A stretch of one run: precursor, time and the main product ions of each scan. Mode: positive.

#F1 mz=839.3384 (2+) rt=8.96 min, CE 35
strong (>30%): 226.951 362.926 430.913
medium (5-30%): 158.963 294.938 498.900 566.886 634.874
weak (<5%): 173.463 227.954 431.915 499.903 702.862 770.846

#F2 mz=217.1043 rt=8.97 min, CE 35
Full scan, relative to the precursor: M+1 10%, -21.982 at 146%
strong (>30%): 80.947 217.104
medium (5-30%): 54.024 57.965 113.078 140.861

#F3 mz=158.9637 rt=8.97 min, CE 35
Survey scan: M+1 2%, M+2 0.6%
strong (>30%): 90.976
weak (<5%): 62.981

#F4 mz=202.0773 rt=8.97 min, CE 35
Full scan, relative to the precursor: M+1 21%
strong (>30%): 202.077
weak (<5%): 66.992 89.116 200.096

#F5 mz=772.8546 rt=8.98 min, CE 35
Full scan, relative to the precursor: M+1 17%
strong (>30%): 90.976 158.963 226.950 228.955 362.924 364.930 432.917
medium (5-30%): 156.808 246.201 276.092 282.041 311.318 328.986 607.791

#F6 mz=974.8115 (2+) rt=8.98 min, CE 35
strong (>30%): 226.951 362.926 430.913
medium (5-30%): 158.964 173.458 294.938 498.900 566.886 634.873 702.861 770.848 838.833 906.821
weak (<5%): 974.807 1042.797

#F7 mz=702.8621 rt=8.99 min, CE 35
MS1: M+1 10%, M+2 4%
strong (>30%): 90.977 158.965 226.952 228.957 362.929 364.933
medium (5-30%): 82.944 170.945 240.745 291.065 322.915 335.183 430.917 432.921

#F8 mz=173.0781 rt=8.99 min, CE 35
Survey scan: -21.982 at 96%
strong (>30%): 56.489 62.206 67.559 69.739 76.414 79.531 108.509 121.275 173.078

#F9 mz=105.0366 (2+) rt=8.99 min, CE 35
strong (>30%): 62.990 77.005 105.037
medium (5-30%): 78.664 120.588 147.339 147.349 147.357 147.367 147.377 157.099 173.457 173.464 175.221 194.980 204.713 209.877

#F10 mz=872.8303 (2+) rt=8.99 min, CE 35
strong (>30%): 226.951 362.926 430.914
medium (5-30%): 158.964 173.458 498.901 566.888 634.876 702.863 770.849 838.836 906.822
weak (<5%): 173.467 294.939 449.747 766.270 771.852 974.813

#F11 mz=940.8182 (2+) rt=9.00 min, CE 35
strong (>30%): 226.951 362.926 430.914
medium (5-30%): 158.963 173.457 173.466 294.938 498.901 566.888 634.876 702.862 770.849 838.836 906.821 974.808
weak (<5%): 227.955 703.867 1042.797

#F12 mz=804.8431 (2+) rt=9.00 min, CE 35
strong (>30%): 226.951 362.926 430.914
medium (5-30%): 158.963 173.455 173.464 294.938 498.901 566.888 634.875 702.862 770.848 838.834
weak (<5%): 906.830 1015.309 1024.881 1483.896 1509.032

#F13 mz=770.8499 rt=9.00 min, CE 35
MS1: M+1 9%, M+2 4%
strong (>30%): 158.964 226.951 362.926 430.913
medium (5-30%): 90.976 294.938 498.900
weak (<5%): 362.900 566.885

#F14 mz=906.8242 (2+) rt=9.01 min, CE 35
strong (>30%): 226.951 362.926 430.913
medium (5-30%): 158.964 173.460 294.938 498.900 566.886 634.874 702.861 770.847
weak (<5%): 838.833 906.819

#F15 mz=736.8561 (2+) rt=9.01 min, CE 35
strong (>30%): 158.963 226.951 362.926 430.913
medium (5-30%): 147.343 147.353 147.361 147.380 173.463 294.939 498.900 515.592 566.886 634.875 694.519 702.859 1108.195 1449.839

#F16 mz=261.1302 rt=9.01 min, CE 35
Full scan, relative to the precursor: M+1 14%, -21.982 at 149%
strong (>30%): 261.130
medium (5-30%): 63.908 74.035 244.207

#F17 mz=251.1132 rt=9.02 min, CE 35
strong (>30%): 59.049 98.984 251.113
medium (5-30%): 54.005 107.953 192.781 198.762

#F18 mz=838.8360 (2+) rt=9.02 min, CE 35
strong (>30%): 226.951 362.926 430.913
medium (5-30%): 158.964 294.938 498.900 566.886 634.874
weak (<5%): 173.459 702.861 770.849 838.833

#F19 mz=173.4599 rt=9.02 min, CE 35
strong (>30%): 55.398 55.546 55.810 62.248 62.730 120.768 145.298 147.316 147.342 147.350 147.358 147.369 152.234 170.110 173.457

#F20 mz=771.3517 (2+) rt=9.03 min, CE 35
strong (>30%): 226.951 362.926 430.913
medium (5-30%): 158.964 498.900 566.886
weak (<5%): 173.458 294.938 363.929 431.916

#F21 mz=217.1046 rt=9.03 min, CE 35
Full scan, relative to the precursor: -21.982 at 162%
strong (>30%): 80.947 217.104
medium (5-30%): 53.017 78.067 83.049 90.976 174.846

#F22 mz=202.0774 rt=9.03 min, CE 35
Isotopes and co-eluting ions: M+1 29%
strong (>30%): 202.077
medium (5-30%): 102.091
weak (<5%): 74.875 82.092 84.081 110.945 155.943

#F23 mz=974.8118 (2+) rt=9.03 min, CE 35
strong (>30%): 226.951 362.926 430.913
medium (5-30%): 158.963 173.451 173.463 498.901 566.888 634.875 702.862
weak (<5%): 294.938 381.941 449.042 770.848 1248.974 1464.671 1599.269 1709.724

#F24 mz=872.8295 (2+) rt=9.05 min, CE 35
strong (>30%): 173.459
medium (5-30%): 149.475 161.922 165.678 200.594 226.951 251.409 395.817 422.034 441.513 462.535 545.782 553.489 607.906 729.422 990.183

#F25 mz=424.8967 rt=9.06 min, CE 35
strong (>30%): 90.976 220.934 288.921
medium (5-30%): 100.931 207.074 311.821

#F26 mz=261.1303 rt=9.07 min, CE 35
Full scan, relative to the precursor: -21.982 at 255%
strong (>30%): 261.131
medium (5-30%): 67.935 74.913 148.051

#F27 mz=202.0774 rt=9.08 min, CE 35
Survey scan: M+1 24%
strong (>30%): 202.077
medium (5-30%): 98.060
weak (<5%): 102.091 118.089

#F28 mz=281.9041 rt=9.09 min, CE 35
strong (>30%): 90.976
medium (5-30%): 74.081 89.026 91.993 135.069 138.920 151.098 185.963 209.032 243.817

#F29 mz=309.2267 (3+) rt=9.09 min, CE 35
strong (>30%): 173.456 181.037 184.266 186.815 190.876 208.208 212.278 220.609 263.198 351.754 381.494 448.371 494.291 513.979 572.282 616.839 636.853 654.132

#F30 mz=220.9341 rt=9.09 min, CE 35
strong (>30%): 90.976 154.901 157.027 165.196

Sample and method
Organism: Homo sapiens
Mass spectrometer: Obitrap ID-X Tribrid
Material: tibial bone
Method: HILIC, positive ESI, metabolomics
Decomposition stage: Skeletonised
Clinical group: deceased body donor
Time: 872 days post-mortem
Study: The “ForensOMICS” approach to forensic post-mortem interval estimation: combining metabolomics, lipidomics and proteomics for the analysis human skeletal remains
